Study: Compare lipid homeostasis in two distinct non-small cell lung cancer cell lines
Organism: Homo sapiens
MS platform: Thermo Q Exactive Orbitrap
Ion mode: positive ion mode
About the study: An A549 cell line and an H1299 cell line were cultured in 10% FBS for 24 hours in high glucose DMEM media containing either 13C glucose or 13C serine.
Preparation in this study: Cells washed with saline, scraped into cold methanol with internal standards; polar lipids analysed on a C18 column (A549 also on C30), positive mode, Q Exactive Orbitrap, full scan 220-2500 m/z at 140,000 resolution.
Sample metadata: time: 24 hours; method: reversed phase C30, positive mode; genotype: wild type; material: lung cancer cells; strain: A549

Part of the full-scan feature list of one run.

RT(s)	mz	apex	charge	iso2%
1463	1009.887	6.7e5	-	-
1463	919.841	6.2e5	1	-
1463	1008.882	3.5e5	-	-
1463	1026.955	2.9e5	-	-
1463	1037.909	2.2e5	-	-
1463	847.655	2.1e5	-	-
1463	1035.901	2.0e5	-	-
1464	697.589	2.1e5	-	-
1465	923.859	3.5e5	-	-
1465	272.223	2.5e5	-	-
1466	742.649	7.8e5	1	-
1466	719.575	7.3e5	1	-
1466	735.547	5.0e5	-	-
1466	736.547	4.5e5	1	-
1466	1016.920	2.9e5	-	-
1466	992.903	2.6e5	-	-
1466	773.731	2.1e5	-	-
1466	929.881	1.9e5	-	-
1467	896.840	4.4e5	-	-
1467	902.859	3.2e5	-	-
1467	918.843	3.0e5	-	-
1467	931.888	2.6e5	-	-
1467	722.526	2.2e5	-	-
1468	1011.901	8.6e5	-	-
1468	921.851	6.0e5	1	-
1468	891.820	3.5e5	-	-
1468	1010.892	3.1e5	-	-
1469	893.827	1.2e6	1	69
1469	961.873	6.5e5	-	-
1469	996.915	4.5e5	1	-
1469	991.900	3.5e5	-	-
1469	1000.874	3.0e5	-	-
1469	815.779	3.0e5	-	-
1469	924.863	2.1e5	1	-
1469	635.489	2.0e5	-	-
1469	987.889	8.3e5	1	60
1469	901.855	5.5e5	-	-
1469	903.861	5.2e5	-	-
1469	897.844	4.5e5	1	63
1469	726.686	4.2e5	-	-
1469	830.771	2.6e5	-	-
1469	1000.935	2.4e5	-	-
1469	760.720	2.4e5	-	-
1469	1039.922	2.4e5	-	-
1469	743.721	2.3e5	-	-
1469	928.880	2.3e5	-	-
1469	755.742	2.0e5	-	-
1470	957.858	1.3e6	1	87
1470	955.848	6.4e5	-	-
1470	954.848	6.0e5	-	-
1470	890.817	5.4e5	-	-
1470	905.871	5.0e5	1	60
1470	993.907	4.2e5	1	-
1470	900.853	2.8e5	-	-
1470	786.744	2.2e5	-	-
1470	694.496	2.0e5	-	-
1471	995.914	5.8e5	-	-
1471	879.853	4.2e5	1	76
1471	866.813	3.7e5	-	-
1471	577.447	2.7e5	-	-
1471	1009.967	2.1e5	-	-
1471	674.505	2.0e5	-	-
1472	867.813	1.0e6	1	-
1472	932.847	6.1e5	-	-
1472	875.838	5.6e5	1	98
1472	864.801	5.4e5	1	-
1472	971.907	5.2e5	1	49
1472	873.832	3.9e5	1	-
1472	892.826	3.7e5	-	-
1472	904.867	3.6e5	-	-
1472	870.821	3.3e5	1	62
1472	815.735	3.1e5	-	-
1472	400.254	2.5e5	-	-
1472	788.723	2.0e5	-	-
1473	941.880	4.7e5	1	-
1473	705.661	2.1e5	-	-
1474	776.686	2.0e5	-	-
1475	869.819	5.0e5	-	-
1475	929.836	2.9e5	-	-
1475	1037.916	2.9e5	-	-
1475	851.622	2.7e5	-	-
1475	724.727	2.6e5	-	-
1475	677.692	2.0e5	-	-
1476	1041.928	2.5e5	-	-
1476	577.949	2.4e5	-	-
1476	1008.888	2.0e5	-	-
1477	838.785	4.9e5	1	-
1477	1532.392	4.7e5	1	66
1477	467.262	2.9e5	-	-
1477	757.698	2.4e5	-	-
1477	679.576	2.3e5	-	-
1477	841.796	2.1e5	-	-
1477	551.241	2.0e5	-	-
1478	1014.910	5.4e5	-	-
1478	786.709	2.0e5	-	-
1478	1017.921	2.0e5	-	-
1479	1234.141	8.2e5	1	37
1479	1280.203	3.0e5	-	-
1479	1279.198	2.0e5	-	-
1481	797.723	2.3e5	-	-
1481	404.352	2.2e5	-	-
1481	539.312	2.0e5	-	-
1482	952.889	2.9e5	-	-
1482	490.384	2.0e5	-	-
1483	452.243	1.9e5	-	-
1484	961.885	9.2e5	1	-
1484	1026.953	2.4e5	-	-
1484	643.578	2.1e5	-	-
1485	930.848	1.1e6	1	-
1485	616.463	2.6e5	-	-
1485	1057.968	2.3e5	-	-
1486	715.634	3.2e5	-	-
1486	606.468	3.2e5	-	-
1487	950.924	4.8e5	1	-
1487	928.835	4.5e5	-	-
1487	830.771	2.7e5	-	-
1487	1044.955	2.4e5	-	-
1487	1040.970	2.0e5	-	-
1488	945.904	1.3e6	1	-
1488	943.897	1.1e6	1	-
1488	718.646	3.6e5	-	-
1488	955.941	2.7e5	-	-
1489	941.892	7.8e5	1	-
1489	934.940	2.8e5	-	-
1490	949.922	9.2e5	-	-
1490	690.618	8.2e5	1	-
1490	952.931	3.6e5	1	-
1490	695.573	2.4e5	-	-
1490	801.727	2.0e5	-	-
1491	928.772	2.9e5	-	-
1491	408.286	2.6e5	-	-
1491	608.561	2.0e5	-	-
1492	356.228	2.3e5	-	-
1492	372.319	2.0e5	-	-
1492	924.906	9.9e5	-	-
1492	931.932	8.9e5	1	55
1492	935.945	2.9e5	-	-
1492	519.406	2.4e5	-	-
1494	925.910	1.3e6	1	74
1494	716.636	4.4e5	-	-
1494	912.794	2.6e5	1	99
1494	760.721	2.2e5	-	-
1495	907.917	1.1e6	1	49
1495	929.925	1.0e6	1	-
1495	797.688	3.1e5	-	-
1495	971.916	3.0e5	-	-
1495	1000.873	2.5e5	-	-
1495	777.720	2.2e5	-	-
1496	715.634	2.6e5	-	-
1496	734.696	2.1e5	-	-
1496	272.223	2.0e5	-	-
1497	674.591	2.0e5	-	-
1498	887.919	5.8e5	-	-
1498	913.939	2.9e5	1	-
1498	879.892	1.4e6	1	69
1498	861.832	1.2e6	1	-
1498	883.904	8.5e5	1	66
1498	859.825	8.5e5	1	-
1498	889.927	3.3e5	-	-
1498	788.723	2.1e5	-	-
1500	888.922	2.5e5	-	-
1500	402.357	2.2e5	-	-
1501	1039.923	4.1e5	1	-
1501	742.649	3.7e5	-	-
1501	726.686	3.5e5	-	-
1501	973.925	2.6e5	-	-
1501	606.468	2.5e5	-	-
1501	990.910	2.3e5	-	-
1501	1033.898	2.3e5	1	-
1501	972.920	2.2e5	-	-
1501	752.560	2.0e5	-	-
1502	370.354	4.8e5	-	-
1502	1035.908	4.2e5	1	109
1503	716.636	4.8e5	-	-
1503	519.405	3.1e5	-	-
1503	502.293	2.3e5	-	-
1503	999.929	2.2e5	-	-
1503	830.770	2.1e5	-	-
1503	957.866	2.0e5	-	-
1503	433.278	2.0e5	-	-
1504	551.241	2.2e5	-	-
1505	1009.892	3.1e5	-	-
1506	1017.927	3.0e5	-	-
1506	723.709	2.4e5	-	-
1506	997.935	2.4e5	-	-
1507	1044.952	2.7e5	-	-
1507	492.332	2.3e5	-	-
1507	724.730	2.1e5	-	-
1509	1014.914	6.0e5	1	70
1509	923.866	4.9e5	1	-
1509	315.253	2.5e5	-	-
1509	847.654	2.4e5	-	-
1509	797.723	2.3e5	-	-
1509	1021.938	2.3e5	-	-
1509	651.641	2.1e5	-	-
1509	548.928	2.0e5	-	-
1509	695.694	2.0e5	-	-
1510	922.863	3.6e5	-	-
1510	1026.956	2.6e5	-	-
1510	484.270	3.8e5	1	-
